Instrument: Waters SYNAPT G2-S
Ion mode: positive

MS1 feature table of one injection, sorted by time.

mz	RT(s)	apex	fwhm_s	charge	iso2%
639.947	147	1.4e3	9	-	-
876.532	147	1.3e3	54	-	-
640.401	149	1.9e3	79	-	-
645.902	149	1.8e3	119	-	-
530.374	149	1.6e3	24	-	-
478.321	149	1.3e3	13	-	-
365.107	149	1.3e3	19	-	-
503.330	149	1.2e3	36	-	-
565.855	149	1.2e3	21	-	-
1102.733	149	1.2e3	23	-	-
242.284	149	1.2e3	23	-	-
683.925	151	3.1e3	494	-	-
331.214	151	2.2e3	36	-	-
937.570	151	1.6e3	14	-	-
670.449	151	1.6e3	45	-	-
617.933	151	1.5e3	47	-	-
713.974	153	1.7e3	75	-	-
158.097	153	1.5e3	43	-	-
472.321	153	1.3e3	38	-	-
161.096	155	1.5e3	62	-	-
400.379	155	1.3e3	21	-	-
139.087	155	1.3e3	22	-	-
521.331	157	2.3e3	66	-	-
302.248	157	1.7e3	30	-	-
673.484	157	1.7e3	40	-	-
535.335	157	1.6e3	47	-	-
1190.787	157	1.3e3	19	-	-
171.150	157	1.2e3	32	-	-
109.076	157	1.2e3	38	-	-
1172.710	159	2.0e3	75	-	-
97.076	159	1.4e3	51	-	-
1069.650	159	1.3e3	19	-	-
385.179	161	2.3e3	43	-	-
351.254	161	2.3e3	30	-	-
465.340	161	1.7e3	47	-	-
106.037	161	1.7e3	27	-	-
584.474	161	1.6e3	60	-	-
925.625	161	1.5e3	21	-	-
455.250	161	1.3e3	15	-	-
1040.630	164	2.8e3	134	-	-
1008.609	164	1.3e3	17	-	-
981.598	166	1.5e3	28	-	-
591.360	166	1.5e3	53	-	-
407.337	166	1.4e3	17	-	-
741.959	168	1.5e3	17	-	-
893.544	168	1.4e3	14	-	-
763.471	168	1.3e3	19	-	-
483.371	170	2.9e3	40	-	-
691.961	170	1.6e3	81	-	-
523.340	170	1.2e3	17	-	-
409.280	172	2.6e3	36	-	-
262.113	172	1.7e3	10	-	-
267.157	174	1.5e3	36	-	-
460.281	174	1.4e3	19	-	-
499.276	176	1.3e3	29	-	-
174.128	178	1.5e3	159	-	-
872.544	178	1.5e3	49	-	-
821.572	181	1.8e3	23	-	-
735.989	181	1.6e3	38	-	-
503.328	181	1.5e3	25	-	-
350.303	181	1.3e3	17	-	-
698.436	183	1.8e3	62	-	-
533.718	183	1.4e3	21	-	-
305.247	183	1.3e3	21	-	-
750.513	183	1.3e3	34	-	-
303.144	185	1.5e3	34	-	-
628.499	185	1.3e3	28	-	-
793.065	185	1.3e3	19	-	-
736.488	187	1.7e3	23	-	-
665.466	187	1.6e3	13	-	-
1069.651	187	1.5e3	13	-	-
343.300	187	1.5e3	15	-	-
690.996	187	1.4e3	19	-	-
1112.673	189	1.9e3	36	-	-
881.598	189	1.7e3	45	-	-
139.087	189	1.6e3	17	-	-
109.076	189	1.2e3	17	-	-
400.254	192	2.1e3	249	-	-
453.210	192	1.3e3	47	-	-
315.179	192	1.3e3	87	-	-
689.426	194	2.1e3	107	-	-
720.448	194	1.8e3	25	-	-
119.069	194	1.6e3	62	-	-
496.420	194	1.3e3	19	-	-
283.175	198	1.5e3	40	-	-
171.149	200	1.7e3	11	-	-
394.330	200	1.7e3	24	-	-
1008.610	200	1.3e3	9	-	-
1052.635	200	1.3e3	19	-	-
587.868	202	2.5e3	366	-	-
400.379	202	2.1e3	64	-	-
327.078	202	1.9e3	315	-	-
632.395	202	1.9e3	162	-	-
546.399	205	2.6e3	93	-	-
692.462	205	2.4e3	76	-	-
1112.674	205	2.3e3	21	-	-
521.334	205	2.0e3	45	-	-
953.581	205	2.0e3	96	-	-
639.899	207	3.0e3	294	-	-
1084.656	207	2.6e3	345	1	-
670.449	207	2.4e3	88	-	-
864.526	207	2.4e3	202	-	-
577.368	207	2.1e3	43	-	-
660.938	207	1.8e3	29	-	-
893.544	207	1.5e3	10	-	-
475.365	209	2.7e3	115	-	-
591.360	209	2.4e3	64	-	-
673.484	209	2.3e3	47	-	-
668.984	209	2.1e3	12	-	-
760.465	209	1.9e3	105	-	-
683.972	209	1.8e3	62	-	-
740.464	211	2.9e3	283	-	-
533.386	211	2.4e3	153	-	-
590.425	211	2.4e3	68	-	-
595.873	211	2.1e3	123	-	-
535.337	211	2.1e3	28	-	-
706.441	211	1.7e3	21	-	-
665.464	211	1.6e3	17	-	-
429.376	213	3.2e3	349	-	-
952.578	213	3.1e3	322	-	-
661.912	213	3.1e3	509	-	-
526.887	213	3.1e3	87	-	-
573.359	213	3.0e3	307	-	-
1040.630	213	2.7e3	254	1	-
617.886	213	2.5e3	351	-	-
1128.684	213	2.4e3	162	1	-
800.059	213	2.3e3	152	-	-
1172.711	213	2.2e3	47	-	-
351.255	213	2.1e3	38	-	-
482.861	213	2.1e3	27	-	-
997.607	213	2.1e3	107	-	-
617.455	213	2.1e3	16	-	-
766.530	213	1.9e3	93	-	-
676.422	213	1.9e3	51	-	-
749.965	213	1.8e3	51	-	-
614.410	213	1.7e3	23	-	-
505.890	215	2.9e3	100	-	-
965.717	215	2.9e3	177	-	-
660.437	215	2.7e3	239	-	-
471.332	215	2.2e3	60	-	-
512.415	215	2.1e3	183	-	-
705.986	215	1.9e3	29	-	-
302.248	215	1.7e3	49	-	-
394.301	217	2.7e3	208	-	-
592.926	217	2.6e3	68	-	-
804.491	217	2.5e3	64	-	-
614.939	217	2.1e3	57	-	-
678.477	217	2.0e3	62	-	-
683.498	217	1.9e3	12	-	-
1156.699	217	1.7e3	30	-	-
752.515	217	1.6e3	38	-	-
881.598	219	3.0e3	79	-	-
831.572	219	2.7e3	8	-	-
837.572	219	2.4e3	62	-	-
713.973	219	2.2e3	51	-	-
221.138	219	2.1e3	119	-	-
661.959	219	2.0e3	77	-	-
843.584	219	2.0e3	15	-	-
750.514	219	2.0e3	34	-	-
578.417	219	2.0e3	12	-	-
820.499	219	1.9e3	179	-	-
474.863	221	3.2e3	104	-	-
925.624	221	3.0e3	100	-	-
504.874	221	2.7e3	160	-	-
572.933	221	2.5e3	87	-	-
563.918	221	2.4e3	96	-	-
1058.707	221	2.3e3	68	-	-
785.488	221	2.2e3	152	-	-
778.547	221	2.1e3	138	-	-
859.604	221	2.1e3	11	-	-
672.981	221	2.0e3	45	-	-
540.447	221	2.0e3	67	-	-
391.284	221	1.9e3	111	-	-
645.902	221	1.8e3	13	-	-
374.303	221	1.7e3	47	-	-
1141.822	223	3.2e3	68	-	-
794.543	223	2.9e3	51	-	-
547.335	223	2.8e3	136	-	-
1173.806	223	2.8e3	92	-	-
828.517	223	2.4e3	233	-	-
626.423	223	2.3e3	66	-	-
584.474	223	2.1e3	55	-	-
519.892	223	2.1e3	45	-	-
416.373	223	2.0e3	193	-	-
821.571	223	1.9e3	21	-	-
468.389	223	1.7e3	43	-	-
689.425	223	1.6e3	17	-	-
771.051	226	2.9e3	179	-	-
493.350	226	2.6e3	158	-	-
310.236	226	2.3e3	115	-	-
350.303	226	2.3e3	73	-	-
296.295	226	2.2e3	21	-	-
745.586	226	1.9e3	25	-	-
536.403	226	1.9e3	66	-	-
316.263	226	1.8e3	23	-	-
353.266	228	2.9e3	130	-	-
1041.727	228	2.5e3	68	-	-
953.674	228	2.4e3	60	-	-
548.393	228	2.4e3	106	-	-
838.566	228	2.3e3	25	-	-
